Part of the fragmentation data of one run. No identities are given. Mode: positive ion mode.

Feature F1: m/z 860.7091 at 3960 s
817.7449 100 / 841.9150 95 / 830.8142 66 / 801.6217 57 / 553.3834 49 / 549.2263 48 / 848.2462 41 / 762.7288 38 / 499.8584 38 / 824.6740 36 / 605.5085 30 / 818.7117 27 / 842.9303 27 / 646.8298 26

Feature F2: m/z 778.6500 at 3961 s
183.9986 100 / 654.7207 57 / 185.0834 30 / 760.7306 9 / 186.1251 9 / 735.6018 7 / 392.3195 6 / 734.7916 6 / 387.3407 5 / 743.6172 3 / 593.7880 3 / 540.4081 3

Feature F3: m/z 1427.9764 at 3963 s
577.8284 100 / 1409.1904 92 / 1410.2944 71 / 877.4540 65 / 852.5992 52 / 878.6006 48 / 1231.1421 37 / 576.5208 31 / 1386.3152 26 / 1342.6470 19 / 851.4521 17 / 1364.4189 17 / 1136.1846 16 / 439.4774 15

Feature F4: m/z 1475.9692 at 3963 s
274.9650 100 / 601.5098 45 / 602.5129 31 / 256.9547 10 / 95.0843 6 / 265.2485 5 / 275.9687 5 / 109.0996 4 / 176.9892 3 / 603.5239 3 / 263.2334 3 / 123.1153 3 / 599.4936 3 / 194.9999 3

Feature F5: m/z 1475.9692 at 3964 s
875.5736 100 / 601.5969 33 / 876.5442 32 / 602.5790 10 / 873.5760 8 / 874.8611 7 / 877.5657 7 / 857.5583 5 / 849.5563 3 / 901.5569 3

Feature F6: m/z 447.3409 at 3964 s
149.0211 100 / 95.0842 5

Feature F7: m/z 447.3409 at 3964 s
289.0947 100 / 141.1706 45 / 429.3693 26 / 307.1924 22 / 431.2365 10 / 430.4474 7 / 387.2010 5 / 363.3482 4 / 325.2963 4 / 438.5260 3

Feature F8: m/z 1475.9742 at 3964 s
274.9653 100 / 601.5106 71 / 256.9551 10 / 95.0844 7 / 265.2490 6 / 599.4936 5 / 603.5255 5 / 109.0998 5 / 263.2334 4 / 121.0996 4 / 176.9897 3 / 875.4662 3 / 135.1150 3

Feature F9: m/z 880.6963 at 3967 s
821.7085 100 / 184.0039 87 / 739.7983 31 / 837.7554 19 / 185.1062 18 / 862.5820 8 / 822.7076 7 / 185.9826 7 / 756.7759 5 / 697.7396 4 / 262.0713 4 / 751.7185 3 / 662.4888 3 / 798.6654 3

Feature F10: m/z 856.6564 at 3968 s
715.6342 100 / 184.1012 79 / 838.8087 59 / 798.8639 29 / 716.4458 27 / 813.8041 25 / 814.6161 22 / 600.6664 21 / 574.4578 19 / 794.6465 18 / 769.4498 17 / 525.4526 15 / 488.2899 15 / 797.8213 15

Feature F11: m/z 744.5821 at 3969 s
184.0107 100 / 603.5858 78 / 504.4079 6 / 726.8173 5 / 684.4897 5 / 685.5498 4

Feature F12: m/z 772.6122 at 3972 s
183.9695 100 / 713.2848 12 / 521.2706 10 / 500.5551 7 / 754.7275 7 / 186.1518 7 / 715.6417 4 / 348.3000 4 / 743.4297 4

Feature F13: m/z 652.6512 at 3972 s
635.6439 100 / 284.2908 64 / 285.2940 49 / 369.3868 44 / 266.2804 42 / 368.3834 34 / 267.2838 30 / 617.6338 14 / 95.0843 14 / 109.0998 9 / 97.1000 5 / 254.2805 5 / 123.1150 4 / 303.3047 4

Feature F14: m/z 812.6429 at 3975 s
184.0704 100 / 207.9949 52 / 339.2841 42 / 605.5395 12 / 421.3605 9 / 423.3763 9 / 120.9645 7 / 474.3622 6 / 627.5217 6 / 337.2692 5 / 95.0841 3 / 376.3873 3

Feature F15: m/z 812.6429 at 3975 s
794.7650 100 / 753.6239 90 / 714.5884 59 / 769.5195 39 / 795.4030 38 / 684.4052 32 / 605.7964 28 / 777.8939 26 / 754.5415 24 / 738.6357 24 / 575.1014 19 / 472.2291 19 / 556.7904 19 / 474.5274 18

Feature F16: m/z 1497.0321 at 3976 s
897.6587 100 / 879.6031 47 / 776.8191 28 / 1478.4446 23 / 748.7958 19 / 1216.6664 19 / 877.5405 18 / 893.5426 18 / 762.6489 16 / 898.5120 15 / 1437.4263 15 / 903.6702 15 / 1479.9012 13 / 799.0398 13

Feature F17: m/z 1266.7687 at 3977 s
1211.8119 100 / 1250.0459 84 / 1250.7201 79 / 1206.4343 75 / 1207.5017 59 / 625.7649 58 / 1248.9210 58 / 927.9011 57 / 1210.7722 57 / 1232.0928 57 / 1229.7026 51 / 1222.2761 47 / 1073.1223 45 / 1223.5743 44

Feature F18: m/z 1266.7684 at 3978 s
1210.7947 100 / 1248.7467 44 / 1154.9396 32 / 1209.3961 21 / 1257.1116 20 / 1125.7758 15 / 1073.8024 14 / 982.3898 14 / 1195.3191 14 / 1223.8318 14 / 1211.7749 13 / 1257.8187 12 / 1231.3652 12 / 890.1024 11

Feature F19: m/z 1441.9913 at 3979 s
866.5504 100 / 865.4463 67 / 867.6201 60 / 1423.4614 55 / 1424.1699 40 / 1381.4834 36 / 852.6329 35 / 848.8455 28 / 1326.2316 26 / 850.5316 24 / 893.5399 24 / 1341.0782 24 / 838.6876 23 / 849.6248 23

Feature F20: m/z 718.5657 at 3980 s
184.0092 100 / 577.5590 30 / 593.4631 9 / 700.6305 8 / 701.4600 7 / 579.3199 5 / 478.2921 4

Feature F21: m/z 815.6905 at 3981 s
184.0522 100 / 798.8384 45 / 807.1761 24 / 733.1207 19 / 565.3220 18 / 184.8330 18 / 532.4943 16 / 629.5609 16 / 757.7662 14 / 773.5702 12 / 783.6334 12 / 648.7244 10 / 800.6438 9 / 560.4338 9

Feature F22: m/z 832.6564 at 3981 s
184.0704 100 / 185.0739 14 / 691.6404 13 / 186.0747 9

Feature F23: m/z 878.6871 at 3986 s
184.0230 100 / 819.7335 23 / 835.7358 12 / 818.8839 8 / 737.7946 7 / 592.5837 3

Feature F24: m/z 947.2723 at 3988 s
928.8912 100 / 929.7482 36 / 887.7849 28 / 886.6580 24 / 463.4062 17 / 666.0385 16 / 520.5191 15 / 903.9752 15 / 512.4221 15 / 857.4822 13 / 691.7693 13 / 547.7145 13 / 860.5801 13 / 464.5105 12

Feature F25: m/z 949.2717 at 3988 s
930.9293 100 / 931.9077 93 / 889.5376 81 / 888.7592 80 / 891.2222 67 / 264.3073 55 / 492.5779 33 / 866.6110 31 / 530.6782 25 / 639.8230 24 / 799.3574 22 / 682.6045 19 / 755.5898 18 / 725.6218 18

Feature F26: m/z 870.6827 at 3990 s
184.0100 100 / 852.2612 4 / 811.7612 4 / 842.0032 3

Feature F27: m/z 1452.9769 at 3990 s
274.9651 100 / 575.4948 28 / 603.5251 25 / 576.4985 22 / 604.5292 21 / 256.9549 11 / 265.2490 6 / 95.0844 5 / 121.0996 4 / 275.9682 4 / 135.1149 4 / 109.0997 4 / 176.9897 3 / 97.1000 3

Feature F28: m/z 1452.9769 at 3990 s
877.5685 100 / 849.4888 97 / 878.5291 58 / 850.5057 57 / 575.5621 36 / 603.5914 33 / 604.5804 21 / 576.5430 17 / 876.7456 14 / 851.5101 14 / 875.5950 12 / 852.5155 5 / 831.5243 5 / 577.5562 5

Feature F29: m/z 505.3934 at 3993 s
108.0428 100 / 109.0995 30 / 97.0998 26 / 95.0844 20 / 430.2985 15 / 278.8732 15 / 303.1132 13 / 135.9960 12 / 385.7610 12

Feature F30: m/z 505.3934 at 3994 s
487.5185 100 / 461.7674 32 / 387.3167 31 / 407.3766 29 / 235.0749 28 / 449.3388 24 / 488.5244 23 / 220.1892 21 / 353.3649 19 / 446.2734 16 / 281.1708 12 / 490.1187 11 / 246.1709 10 / 251.0251 7

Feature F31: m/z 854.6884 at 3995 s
183.9958 100 / 811.7185 17 / 795.6523 7 / 713.8237 6 / 836.8865 3

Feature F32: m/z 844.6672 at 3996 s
183.9900 100 / 785.6008 24 / 766.6764 18 / 593.3287 18 / 826.8224 11 / 800.7878 9 / 462.3386 9 / 827.7563 9 / 720.8450 9 / 661.5005 8 / 788.4176 8 / 519.2892 7 / 820.7810 6 / 767.6152 6

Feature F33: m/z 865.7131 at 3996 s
184.0706 100 / 146.9796 11 / 185.0745 11 / 95.0842 5 / 283.2588 3 / 682.5204 3

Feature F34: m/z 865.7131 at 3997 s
806.7244 100 / 847.7622 53 / 807.8997 26 / 741.8938 22 / 805.6542 21 / 848.8750 17 / 837.0598 15 / 682.8912 11 / 575.6374 11 / 602.3175 11 / 487.2199 9 / 576.5198 9 / 558.8682 8 / 269.2852 8

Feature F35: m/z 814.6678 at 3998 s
184.0601 100 / 797.0303 71 / 755.6704 37 / 548.6901 19 / 786.2157 18 / 754.3236 17 / 494.3845 13 / 530.2526 12 / 497.5601 11 / 506.3633 11 / 639.7056 10 / 655.5507 9 / 641.7027 7 / 305.2761 6

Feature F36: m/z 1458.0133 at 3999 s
1439.4800 100 / 603.6587 98 / 1440.3522 85 / 880.5111 61 / 853.6631 54 / 1020.8947 52 / 881.8223 43 / 865.7211 42 / 576.5632 37 / 575.5262 34 / 887.7909 33 / 1177.7764 32 / 584.0414 32 / 1441.0613 30

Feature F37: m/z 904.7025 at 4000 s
184.0361 100 / 845.7280 41 / 844.7660 29 / 861.8741 20 / 620.8090 16 / 860.9874 15 / 592.5369 12 / 520.5237 12 / 887.0612 12 / 648.6522 11 / 885.9861 11 / 763.7314 11 / 844.0924 10 / 552.5897 9

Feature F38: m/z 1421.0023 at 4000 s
1402.2406 100 / 876.7311 100 / 825.4109 67 / 1168.0182 60 / 828.3068 56 / 523.4031 47 / 1165.0710 44 / 1303.3223 40 / 1214.5199 38 / 873.0093 37 / 1374.4813 35 / 1190.0696 24 / 1313.4829 24 / 1318.5592 21

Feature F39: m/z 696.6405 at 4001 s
311.2899 100 / 312.3218 30 / 678.6661 23 / 294.3107 21 / 97.1000 8 / 95.0843 8 / 660.6542 7 / 109.0995 5 / 313.2683 4 / 282.3104 3

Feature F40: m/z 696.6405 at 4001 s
678.6869 100 / 311.2622 38 / 679.6460 32 / 661.7662 21 / 313.2369 20 / 423.4373 17 / 599.6285 6 / 660.9534 4 / 638.7525 3

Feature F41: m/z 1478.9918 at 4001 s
274.9650 100 / 601.5101 29 / 603.5251 28 / 602.5133 21 / 604.5289 20 / 256.9545 11 / 265.2488 8 / 95.0843 8 / 109.0997 5 / 275.9683 5 / 176.9894 4 / 121.0996 4 / 135.1148 3

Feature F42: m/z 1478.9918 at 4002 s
875.6010 100 / 877.5724 97 / 876.5828 34 / 603.6240 34 / 601.6317 33 / 878.5518 32 / 602.6256 11 / 604.6212 11 / 859.6061 4 / 857.5614 4

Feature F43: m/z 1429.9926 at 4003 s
852.8512 100 / 1370.3662 81 / 1373.7568 70 / 1413.3716 70 / 606.6206 66 / 799.6221 52 / 1369.4247 48 / 853.5104 43 / 1411.4385 43 / 1379.4268 34 / 1373.0138 29 / 551.9338 28 / 854.5966 13 / 828.0714 10

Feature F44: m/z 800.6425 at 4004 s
183.9776 100 / 741.6860 18 / 548.4644 10 / 532.4586 8 / 781.6987 7 / 782.5818 5 / 628.6778 5 / 757.5541 4 / 486.2987 4 / 623.2496 4 / 292.2239 4

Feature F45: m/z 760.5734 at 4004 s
184.0119 100 / 742.5181 4

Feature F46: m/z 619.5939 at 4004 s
97.0999 100 / 111.1153 45 / 95.0843 31 / 109.0998 24 / 123.1152 12 / 125.1307 8 / 121.0995 6 / 135.1151 6 / 316.8937 5 / 137.1305 4 / 107.0841 4 / 149.1302 3 / 93.0686 3

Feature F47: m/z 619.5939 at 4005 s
363.3527 100 / 345.3533 52 / 281.3112 11 / 149.0769 5 / 233.2576 5 / 247.2781 5 / 263.2615 5 / 601.5769 5 / 297.2700 4 / 225.2092 4 / 219.1737 4 / 137.1088 4 / 135.0734 4 / 151.1419 4

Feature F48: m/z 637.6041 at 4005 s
97.0999 100 / 313.2692 94 / 111.1153 63 / 95.0843 62 / 239.2333 47 / 109.0997 45 / 123.1151 24 / 125.1306 22 / 581.2359 20 / 257.2439 18 / 137.1304 15 / 395.3471 11 / 525.1721 8 / 321.3123 7

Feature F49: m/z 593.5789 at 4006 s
593.5778 100 / 95.0843 45 / 109.0997 34 / 97.0999 28 / 310.3056 24 / 239.2340 21 / 297.2745 19 / 123.1150 19 / 99.1156 19 / 111.1151 15 / 113.1309 14 / 137.1305 12 / 327.3313 10 / 353.3367 9

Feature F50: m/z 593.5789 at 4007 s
281.2111 100 / 337.3081 89 / 309.3303 63 / 225.2194 47 / 155.1872 43 / 183.0880 43 / 353.3307 37 / 211.1830 36 / 140.9819 35 / 197.1733 34 / 575.5547 32 / 297.1876 31 / 169.1472 29 / 127.1439 24

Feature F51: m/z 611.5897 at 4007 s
594.7548 100 / 357.2301 61 / 593.7158 47 / 467.4258 45 / 566.6099 36 / 584.4738 32 / 602.4935 32 / 222.0917 26 / 471.5319 24 / 283.1799 22 / 513.6163 22 / 222.9484 22 / 159.1880 20 / 555.4185 19

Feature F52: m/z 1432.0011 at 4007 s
1413.9056 100 / 1414.7412 66 / 1214.6251 45 / 1019.1979 40 / 610.6845 39 / 1091.2456 37 / 1374.1589 37 / 1244.8916 36 / 1373.0306 35 / 549.3437 34 / 1215.2268 30 / 998.0083 29 / 1313.0598 29 / 1370.5653 29

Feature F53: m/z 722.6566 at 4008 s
687.7227 100 / 705.5288 96 / 423.3716 48 / 339.2683 37 / 722.6656 15 / 183.9934 11 / 706.6052 9 / 341.3001 6 / 313.2997 6 / 449.4122 6 / 599.6198 4 / 421.4087 4 / 625.5691 3

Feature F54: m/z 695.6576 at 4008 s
311.3613 100 / 695.6606 96 / 678.7018 24 / 635.5508 14 / 659.7479 12 / 439.4505 12 / 677.7828 11 / 572.5969 9 / 621.8851 9 / 653.4011 8 / 283.2987 8 / 309.3826 8 / 457.3176 8 / 551.6856 7

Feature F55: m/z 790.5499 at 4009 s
605.6941 100 / 184.0285 66 / 747.5476 19 / 520.6233 14 / 526.7515 13 / 731.7770 13 / 710.6969 12 / 394.3619 12 / 649.6097 12 / 585.5725 10 / 594.6942 10 / 781.9314 9 / 211.9983 9 / 497.0483 8

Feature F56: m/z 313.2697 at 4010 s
313.2693 100 / 257.2438 12 / 95.0843 11 / 109.0998 8 / 239.2334 5 / 123.1152 4 / 97.1000 4 / 137.1306 2 / 103.0740 2 / 111.1152 1 / 221.2240 1 / 117.0893 1 / 151.1461 1 / 165.1613 1

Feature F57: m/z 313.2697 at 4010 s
257.2150 100 / 239.2186 89 / 109.1221 20 / 95.0976 19 / 123.0639 14 / 81.1172 13 / 137.1833 12 / 221.1955 12 / 83.1146 11 / 165.1562 9 / 151.1642 9 / 111.0602 6 / 125.1041 5 / 295.2159 5

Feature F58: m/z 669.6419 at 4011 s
651.6735 100 / 312.2874 43 / 652.6240 32 / 311.1792 26 / 283.2244 21 / 613.3254 15 / 284.2485 15 / 611.5834 14 / 653.6110 13 / 633.5726 11 / 610.2700 9 / 609.4830 8 / 634.5303 8 / 595.7280 8

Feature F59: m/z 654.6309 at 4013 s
637.6478 100 / 638.6861 53 / 341.2877 20 / 301.3576 18 / 297.2847 18 / 596.7994 16 / 597.5554 15 / 623.5773 13 / 579.6259 13 / 247.2741 13 / 371.3840 12 / 516.0989 11 / 577.6754 11 / 619.8155 11

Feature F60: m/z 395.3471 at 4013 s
395.3467 100 / 95.0844 14 / 97.1000 12 / 109.0998 10 / 321.3108 7 / 135.1150 7 / 121.0997 7 / 111.1155 6 / 123.1153 5 / 149.1304 5 / 303.3010 4 / 107.0842 3 / 93.0687 2 / 137.1306 2

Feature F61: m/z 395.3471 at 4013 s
321.3136 100 / 303.3257 41 / 377.3279 13 / 135.0769 12 / 322.3952 10 / 205.1240 7 / 121.1167 7 / 123.0580 6 / 149.0696 6 / 111.1260 6 / 207.2632 6 / 163.1351 5 / 151.0728 5 / 97.1041 5

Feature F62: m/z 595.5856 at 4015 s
400.9906 100 / 595.5848 83 / 316.8985 46 / 95.0842 39 / 109.0998 27 / 97.0999 23 / 123.1149 16 / 111.1149 15 / 298.2779 15 / 99.1155 13 / 113.1309 12 / 239.2336 11 / 297.2758 10 / 110.1029 10

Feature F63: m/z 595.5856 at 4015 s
338.3658 100 / 337.3647 52 / 320.3760 49 / 281.1888 47 / 401.0939 45 / 319.3302 38 / 225.2629 33 / 169.1379 32 / 183.1585 29 / 155.1227 26 / 282.3068 25 / 198.2187 24 / 240.2866 23 / 197.0815 21

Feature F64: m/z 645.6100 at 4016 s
97.0999 100 / 111.1154 49 / 95.0843 40 / 109.0997 28 / 123.1152 15 / 121.0995 12 / 135.1149 12 / 125.1307 11 / 645.6038 8 / 149.1304 8 / 137.1305 7 / 107.0841 6 / 93.0687 5 / 151.1463 4

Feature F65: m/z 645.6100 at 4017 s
363.3622 100 / 345.3351 55 / 389.3657 35 / 627.6161 33 / 307.2993 27 / 391.3711 21 / 289.2285 14 / 373.4055 10 / 233.1778 10 / 219.1951 10 / 191.1209 8 / 177.2108 8 / 149.0842 7 / 265.3229 7

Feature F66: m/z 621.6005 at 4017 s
97.1000 100 / 621.6023 69 / 111.1154 53 / 98.1034 43 / 95.0844 37 / 318.8924 25 / 109.0998 23 / 112.1186 21 / 356.9066 20 / 433.1486 19 / 123.1152 16 / 121.0995 13 / 110.1031 12 / 125.1311 9

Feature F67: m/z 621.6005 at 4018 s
603.5163 100 / 565.3430 93 / 604.5349 89 / 364.4395 86 / 363.3882 41 / 561.4470 41 / 393.4703 38 / 433.2912 35 / 282.3445 33 / 346.3914 33 / 585.6948 32 / 347.3723 29 / 392.4714 27 / 281.2054 23

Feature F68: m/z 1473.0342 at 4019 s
871.7583 100 / 959.9545 32 / 897.5299 26 / 1416.7627 23 / 751.6539 19 / 899.5139 19 / 1243.0321 18 / 879.7000 14 / 598.8379 12 / 1250.8115 11 / 768.4801 11 / 296.9020 10 / 826.8650 9 / 898.6625 6

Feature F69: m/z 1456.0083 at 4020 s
851.4694 100 / 880.5620 95 / 878.5129 81 / 879.6827 74 / 577.6177 70 / 852.5016 60 / 861.5850 53 / 881.5457 50 / 575.4767 44 / 1399.6188 42 / 1438.0490 35 / 853.5559 34 / 850.5145 32 / 605.7578 31

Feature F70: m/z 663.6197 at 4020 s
551.3199 100 / 495.2589 88 / 607.3816 45 / 663.6164 13 / 97.0999 11 / 439.1959 7 / 111.1154 5 / 339.2843 4 / 95.0843 4 / 109.0998 3 / 265.2485 3

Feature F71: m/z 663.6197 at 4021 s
607.5035 100 / 645.6689 32 / 551.3860 17 / 608.4146 6

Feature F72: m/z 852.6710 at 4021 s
793.6500 100 / 184.0240 48 / 809.7601 47 / 578.6294 17 / 711.7839 16 / 824.3148 12 / 612.4602 11 / 794.6238 10 / 797.2848 9 / 498.4558 9 / 754.8311 9 / 817.2434 8 / 834.9231 8 / 576.7540 7

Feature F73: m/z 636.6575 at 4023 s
268.2959 100 / 618.6452 72 / 368.3834 27 / 286.3064 26 / 636.6564 10

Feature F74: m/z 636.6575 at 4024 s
618.6630 100 / 268.3227 33 / 619.4611 9 / 368.4418 7 / 286.3169 6 / 581.3458 4

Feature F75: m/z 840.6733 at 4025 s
781.6672 100 / 823.1395 43 / 822.3639 30 / 184.0504 26 / 780.4878 24 / 686.2710 22 / 545.5330 19 / 742.8434 16 / 771.0353 15 / 560.3646 14 / 717.7970 14 / 390.3366 12 / 522.0101 12 / 332.1149 11

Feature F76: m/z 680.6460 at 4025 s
662.6362 100 / 663.5942 69 / 664.4637 14 / 645.6826 12 / 623.6723 10 / 311.3608 10 / 624.6022 10 / 549.7300 7 / 607.5854 7 / 644.8492 6 / 636.6528 6 / 325.3974 6 / 399.3010 5 / 622.8849 5

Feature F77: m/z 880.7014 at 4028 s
184.0177 100 / 821.6779 38 / 862.6116 6 / 739.7250 6 / 820.7228 5 / 185.0849 5 / 837.8868 5 / 697.6556 4 / 592.6110 4 / 793.6108 3

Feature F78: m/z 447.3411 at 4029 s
289.0891 100 / 141.0932 66 / 307.2132 32 / 429.4688 12 / 85.0771 12 / 430.4554 4 / 149.0751 4 / 431.2263 3

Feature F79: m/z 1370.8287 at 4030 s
1353.2303 100 / 1284.9899 58 / 663.4694 57 / 1272.3395 52 / 809.5111 52 / 810.6129 49 / 958.8511 45 / 1276.8379 41 / 886.1835 38 / 559.4069 38 / 1045.8844 37 / 523.5267 36 / 913.5947 36 / 429.3865 35

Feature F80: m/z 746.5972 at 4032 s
184.0655 100 / 185.0238 10 / 565.5503 7 / 729.8086 6 / 704.4265 6 / 504.2961 6 / 514.4378 5 / 684.8866 5 / 563.5459 4 / 560.7750 4 / 491.4451 4 / 533.5444 4 / 649.3860 4

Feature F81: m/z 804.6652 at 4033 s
184.0209 100 / 185.0555 26 / 186.1003 8 / 746.7162 5 / 787.1709 5 / 672.6678 4 / 786.4893 3

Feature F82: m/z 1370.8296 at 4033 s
1353.1837 100 / 1312.2296 81 / 1284.0778 53 / 825.6071 44 / 741.4275 44 / 1049.7593 36 / 1311.2800 35 / 1334.8451 34 / 978.9425 34 / 1253.5894 33 / 945.7866 33 / 809.5243 32 / 549.5261 30 / 1022.8665 28

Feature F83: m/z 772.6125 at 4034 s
184.1890 100 / 754.6608 41 / 714.8229 25 / 575.4977 22 / 461.2328 19 / 609.4675 18 / 713.6111 16 / 578.0225 13 / 554.4406 12 / 590.6689 12 / 508.5615 11 / 716.4718 9 / 521.4546 8 / 532.7432 6

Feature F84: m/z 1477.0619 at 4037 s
274.9650 100 / 601.5090 41 / 602.5103 38 / 278.9369 12 / 256.9540 12 / 1297.5409 8 / 446.4193 8 / 603.5283 7 / 824.2594 6 / 445.1360 6 / 109.1000 6 / 266.2610 6 / 738.5009 6 / 166.8758 6

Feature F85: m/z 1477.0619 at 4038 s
875.5530 100 / 876.5394 76 / 601.5753 47 / 602.6033 26 / 874.5391 13 / 873.6134 12 / 901.7019 12 / 877.6145 11 / 857.6682 10 / 899.7646 10 / 902.6405 10 / 900.6411 9 / 855.5977 9 / 881.6146 6

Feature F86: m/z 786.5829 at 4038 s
768.9777 100 / 184.1180 89 / 767.8123 45 / 727.5427 35 / 504.8251 34 / 474.2928 19 / 539.0271 19 / 550.2894 18 / 656.8763 16 / 744.5405 16 / 534.5386 16 / 750.8856 15 / 673.9237 15 / 455.6640 14

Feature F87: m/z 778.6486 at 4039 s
654.8029 100 / 760.8254 18 / 411.0992 12 / 769.6395 11 / 550.4714 9 / 494.3637 9 / 655.4612 8 / 468.1606 8 / 762.6238 7 / 513.2200 7 / 530.4476 5 / 592.7720 5 / 753.7188 4 / 722.6595 4

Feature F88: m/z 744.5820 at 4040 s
184.0071 100 / 603.6357 32 / 726.7770 28 / 727.7041 18 / 474.3626 15 / 714.5679 10 / 684.6532 10 / 604.6332 9 / 505.3714 7 / 685.5627 6 / 489.3835 6 / 686.7305 6 / 185.0998 5 / 726.1481 4

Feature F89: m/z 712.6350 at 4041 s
467.4022 100 / 495.4331 87 / 439.3719 73 / 523.4639 41 / 95.0843 26 / 109.0997 21 / 211.2022 14 / 183.1714 14 / 123.1152 10 / 137.1306 8 / 155.1407 8 / 239.2331 8 / 97.0999 7 / 111.1152 4

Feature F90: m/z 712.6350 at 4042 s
495.4540 100 / 467.4950 99 / 439.3855 75 / 523.4871 59 / 694.8771 28 / 695.6847 17 / 469.2393 9 / 653.5256 7 / 551.6726 6 / 654.9464 6 / 639.5355 6 / 670.8856 6 / 496.3408 4 / 566.7758 4

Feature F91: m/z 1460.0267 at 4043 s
1442.9243 100 / 1376.0150 73 / 1402.3149 56 / 1425.6921 54 / 858.8173 54 / 765.6379 40 / 1380.4279 37 / 637.5875 36 / 1398.6682 35 / 1159.6498 33 / 996.0094 33 / 880.3400 29 / 640.5240 28 / 842.5820 27

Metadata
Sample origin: Homo sapiens
Instrument: LTQ Orbitrap Velos
Run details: extract: MPLEx chloroform/methanol, organic phase (lipids); method: lipidomics LC-MS/MS, positive mode, C18 column, LTQ Orbitrap Velos; strain: Calu-3; material: cultured lung cells, lipid extract; time: 0 h; treatment: pandemic H1N1 influenza virus (Cal04)
Title: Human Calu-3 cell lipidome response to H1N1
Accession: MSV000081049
